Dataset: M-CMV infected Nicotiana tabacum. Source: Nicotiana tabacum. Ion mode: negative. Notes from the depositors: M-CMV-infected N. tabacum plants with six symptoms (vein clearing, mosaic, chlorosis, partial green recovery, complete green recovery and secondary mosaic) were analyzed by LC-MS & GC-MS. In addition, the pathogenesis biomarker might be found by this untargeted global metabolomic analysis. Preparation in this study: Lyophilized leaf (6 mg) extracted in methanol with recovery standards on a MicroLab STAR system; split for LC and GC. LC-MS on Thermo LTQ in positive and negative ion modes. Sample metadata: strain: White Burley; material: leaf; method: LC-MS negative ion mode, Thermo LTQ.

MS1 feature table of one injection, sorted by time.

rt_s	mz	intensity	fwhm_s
361	390.2	9.3e2	5
362	513.3	3.8e3	6
362	575.5	3.5e3	6
362	142.2	1.9e3	17
362	128.1	1.8e3	19
362	851.6	8.4e2	4
362	501.5	4.7e3	5
362	639.7	3.6e3	5
362	177.1	2.8e3	59
362	903.1	1.6e3	2
362	769.5	1.6e3	10
362	641.2	1.4e3	4
362	267.3	1.3e3	15
362	508.6	1.3e3	7
362	209.2	1.1e3	10
362	856.3	1.1e3	3
363	683.8	5.2e3	8
363	680.8	3.7e3	12
363	721.7	2.8e3	11
363	389.1	2.4e3	12
363	687.9	2.3e3	8
363	677.7	2.1e3	3
363	169.1	1.7e3	16
363	779.8	1.4e3	4
363	597.5	1.3e3	4
363	326.7	1.3e3	5
363	528.5	9.7e2	5
363	409.8	8.8e2	3
363	700.7	8.8e2	6
363	653.9	3.1e3	5
363	680.4	2.6e3	4
363	692.9	2.3e3	15
363	415.3	2.1e3	13
363	327.5	1.9e3	4
363	339.6	1.9e3	4
363	250.3	1.6e3	22
363	493.6	1.0e3	5
363	904.7	9.3e2	4
364	707.5	2.3e3	15
364	462.6	1.9e3	5
